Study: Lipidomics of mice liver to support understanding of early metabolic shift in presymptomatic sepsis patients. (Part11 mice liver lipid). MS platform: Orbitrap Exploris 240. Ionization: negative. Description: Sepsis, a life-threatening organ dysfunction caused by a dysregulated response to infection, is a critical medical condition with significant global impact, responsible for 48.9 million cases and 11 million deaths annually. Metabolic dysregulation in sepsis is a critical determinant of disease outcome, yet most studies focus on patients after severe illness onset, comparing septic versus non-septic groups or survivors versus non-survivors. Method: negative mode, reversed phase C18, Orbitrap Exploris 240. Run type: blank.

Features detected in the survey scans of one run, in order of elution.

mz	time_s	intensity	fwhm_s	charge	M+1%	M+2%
300.910	1267	4.8e4	11	-	-	-
662.780	1267	4.3e4	9	-	-	-
776.758	1267	3.7e4	9	-	-	-
312.876	1267	3.2e4	6	-	-	-
509.838	1267	3.1e4	9	-	-	-
694.791	1267	2.9e4	6	-	-	-
752.756	1267	2.6e4	4	-	-	-
368.897	1268	4.7e4	9	-	-	-
730.766	1268	4.6e4	8	-	-	-
468.836	1268	3.5e4	10	-	-	-
870.742	1268	3.4e4	9	-	-	-
216.909	1268	2.6e4	5	-	-	-
786.781	1269	5.7e4	12	-	-	-
536.823	1269	4.5e4	9	-	-	-
792.737	1269	3.8e4	8	-	-	-
646.798	1269	3.8e4	7	-	-	-
708.769	1269	3.8e4	10	-	-	-
844.742	1269	3.7e4	6	-	-	-
666.782	1269	3.4e4	23	-	-	-
860.723	1269	3.2e4	6	-	-	-
594.792	1269	5.1e4	7	-	-	-
526.806	1269	4.3e4	8	-	-	-
640.782	1269	3.9e4	16	-	-	-
303.912	1270	5.4e4	9	-	-	-
293.884	1270	5.3e4	8	-	-	-
232.931	1270	4.2e4	7	-	-	-
219.878	1270	3.7e4	16	-	-	-
427.858	1270	3.6e4	9	-	-	-
216.879	1270	3.3e4	7	-	-	-
421.843	1270	3.1e4	7	-	-	-
305.876	1270	3.0e4	7	-	-	-
832.771	1271	4.6e4	7	-	-	-
222.878	1271	4.3e4	17	-	-	-
928.711	1271	3.0e4	5	-	-	-
218.935	1271	2.8e4	3	-	-	-
605.844	1271	2.6e4	5	-	-	-
458.819	1271	3.4e4	12	-	-	-
724.747	1271	3.1e4	5	-	-	-
614.832	1271	2.6e4	11	-	-	-
254.924	1272	4.3e4	16	-	-	-
381.858	1272	3.8e4	13	-	-	-
309.870	1272	3.0e4	7	-	-	-
411.881	1272	2.8e4	3	-	-	-
838.726	1272	2.8e4	7	-	-	-
493.901	1273	2.6e4	5	-	-	-
774.808	1273	5.4e4	17	-	-	-
764.785	1273	4.7e4	18	-	-	-
660.824	1273	4.2e4	14	-	-	-
473.852	1273	3.2e4	15	-	-	-
680.818	1273	3.1e4	8	-	-	-
426.909	1273	3.0e4	7	-	-	-
734.768	1273	2.8e4	8	-	-	-
238.891	1273	2.5e4	6	-	-	-
592.837	1274	5.4e4	21	-	-	-
848.751	1274	5.2e4	6	-	-	-
916.738	1274	4.2e4	11	-	-	-
690.844	1275	5.9e4	12	-	-	-
390.831	1275	4.4e4	15	-	-	-
262.930	1275	4.0e4	20	-	-	-
854.706	1275	3.4e4	9	-	-	-
598.794	1275	3.3e4	22	-	-	-
300.902	1275	3.3e4	12	-	-	-
786.719	1275	2.9e4	6	-	-	-
498.853	1277	5.7e4	14	-	-	-
273.960	1277	5.1e4	18	-	-	-
541.839	1277	3.2e4	8	-	-	-
457.878	1277	3.1e4	7	-	-	-
503.821	1277	2.8e4	6	-	-	-
500.847	1277	2.5e4	6	-	-	-
433.871	1277	3.8e4	30	-	-	-
686.772	1277	2.8e4	11	-	-	-
429.877	1278	5.4e4	13	-	-	-
978.709	1278	4.4e4	8	-	-	-
832.710	1278	3.9e4	10	-	-	-
834.706	1278	3.5e4	4	-	-	-
216.879	1278	2.6e4	3	-	-	-
246.965	1279	3.8e4	16	-	-	-
317.917	1279	3.0e4	22	-	-	-
318.937	1279	2.4e4	10	-	-	-
770.738	1280	3.9e4	18	-	-	-
520.790	1280	3.9e4	23	-	-	-
555.871	1280	3.6e4	22	-	-	-
368.889	1280	3.4e4	10	-	-	-
562.820	1280	3.2e4	28	-	-	-
227.494	1280	3.0e4	11	-	-	-
556.868	1280	2.8e4	12	-	-	-
222.842	1280	2.7e4	6	-	-	-
216.909	1280	2.6e4	8	-	-	-
826.755	1281	3.3e4	23	-	-	-
504.806	1281	3.0e4	25	-	-	-
400.848	1281	2.8e4	14	-	-	-
470.905	1281	2.7e4	8	-	-	-
742.789	1282	3.1e4	7	-	-	-
210.884	1282	2.8e4	10	-	-	-
588.819	1282	2.8e4	7	-	-	-
427.858	1282	2.5e4	5	-	-	-
1040.679	1282	2.6e4	4	-	-	-
748.743	1283	3.2e4	15	-	-	-
752.814	1284	4.3e4	22	-	-	-
557.816	1284	3.1e4	15	-	-	-
